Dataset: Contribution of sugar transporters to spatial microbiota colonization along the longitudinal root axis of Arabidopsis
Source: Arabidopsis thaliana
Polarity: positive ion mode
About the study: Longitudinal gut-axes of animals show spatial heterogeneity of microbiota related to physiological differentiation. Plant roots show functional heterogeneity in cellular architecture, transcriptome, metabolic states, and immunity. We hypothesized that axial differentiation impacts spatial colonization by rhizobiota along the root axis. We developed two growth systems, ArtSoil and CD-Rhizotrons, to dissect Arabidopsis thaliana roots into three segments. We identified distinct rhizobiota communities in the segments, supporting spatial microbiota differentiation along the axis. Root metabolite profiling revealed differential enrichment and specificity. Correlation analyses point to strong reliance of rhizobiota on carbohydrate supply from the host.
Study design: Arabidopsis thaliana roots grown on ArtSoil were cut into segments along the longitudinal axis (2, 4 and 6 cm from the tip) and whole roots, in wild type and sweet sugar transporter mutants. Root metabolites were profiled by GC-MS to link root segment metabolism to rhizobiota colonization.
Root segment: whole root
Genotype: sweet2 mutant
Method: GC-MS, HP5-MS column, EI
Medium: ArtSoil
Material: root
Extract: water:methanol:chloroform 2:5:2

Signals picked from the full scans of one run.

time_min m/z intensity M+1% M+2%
13.25 133.0 2.6e4 - -
13.25 216.1 2.4e4 - -
13.25 191.1 2.0e4 19 11
13.25 126.0 2.0e4 - -
13.25 188.1 1.4e4 - -
13.26 217.1 2.0e5 - -
13.26 205.1 1.1e5 20 13
13.26 319.1 1.1e5 29 15
13.26 307.1 5.8e4 30 16
13.26 218.1 5.5e4 - -
13.26 129.0 5.4e4 - -
13.26 317.2 5.2e4 33 -
13.26 189.1 4.2e4 - -
13.26 117.0 3.3e4 - -
13.26 219.1 2.2e4 22 -
13.26 277.1 1.8e4 31 20
13.26 157.0 1.6e4 - -
13.26 243.1 1.6e4 - -
13.26 332.1 1.5e4 - -
13.26 128.0 6.7e4 - -
13.26 127.0 2.7e4 - -
13.27 155.1 1.1e5 - -
13.27 146.1 3.3e4 - -
13.27 101.0 2.6e4 - -
13.27 130.0 2.2e4 - -
13.27 186.1 1.1e5 13 -
13.27 171.0 3.9e4 - -
13.42 117.0 2.2e4 16 -
13.48 129.0 1.8e4 - -
13.51 243.1 1.4e4 - -
13.52 217.1 5.1e4 - -
13.52 205.1 4.1e4 21 22
13.52 333.1 2.7e4 37 23
13.52 292.1 2.4e4 33 18
13.52 103.0 2.1e4 13 -
13.52 394.2 1.4e4 36 19
13.53 299.1 5.5e4 24 -
13.53 357.1 5.4e4 29 15
13.53 315.1 1.4e4 29 -
13.56 156.1 5.3e5 15 5
13.56 155.1 2.2e5 - -
13.56 203.1 6.6e4 - -
13.56 131.0 4.7e4 - -
13.56 128.1 4.0e4 - -
13.56 229.1 3.0e4 - -
13.56 145.1 2.5e4 - -
13.56 126.0 2.4e4 - -
13.56 114.1 2.1e4 - -
13.56 100.1 2.0e4 - -
13.56 139.1 1.9e4 - -
13.56 130.0 1.9e4 - -
13.56 204.1 1.8e4 - -
13.56 301.1 1.7e4 34 17
13.56 73.1 2.4e5 13 -
13.56 245.1 1.7e5 22 9
13.56 347.2 4.1e4 33 18
13.56 227.1 2.2e4 - -
13.56 230.1 1.7e4 - -
13.56 362.2 1.6e4 32 15
13.56 273.1 1.5e4 25 13
13.56 116.0 1.5e4 - -
13.56 142.0 1.4e4 - -
13.56 133.0 2.4e4 - -
13.57 257.1 1.6e4 - -
13.57 217.1 2.9e5 - -
13.57 218.1 8.0e4 - -
13.57 219.1 3.4e4 17 -
13.57 232.1 3.2e4 26 11
13.57 305.1 1.9e4 31 18
13.57 191.1 1.8e4 17 13
13.58 450.2 2.6e4 40 23
13.62 292.1 1.5e4 28 16
13.75 292.1 2.6e4 30 18
13.75 217.1 1.5e4 - -
13.84 334.2 2.3e4 32 17
13.89 429.1 2.6e4 45 30
13.89 221.0 1.4e4 23 15
13.97 204.1 3.2e4 23 10
13.97 191.1 1.5e4 21 16
14.01 73.1 9.5e4 10 -
14.01 273.1 1.5e5 22 10
14.01 347.1 3.6e4 33 21
14.01 375.1 3.4e4 33 17
14.01 363.1 3.3e4 34 16
14.01 211.0 2.0e4 16 16
14.01 465.2 1.5e4 42 25
14.08 258.2 4.4e4 24 8
14.08 285.2 1.7e4 32 9
14.08 117.0 1.7e4 - -
14.10 217.1 2.0e4 - -
14.27 217.1 1.8e4 - -
14.28 73.1 2.9e5 10 -
14.28 173.0 2.5e5 15 6
14.28 157.0 1.8e5 14 6
14.28 129.0 5.9e4 - -
14.28 133.0 3.1e4 - -
14.28 103.0 2.0e4 - -
14.28 247.1 1.6e4 27 9
14.29 316.1 1.6e5 26 12
14.29 245.1 9.8e4 - -
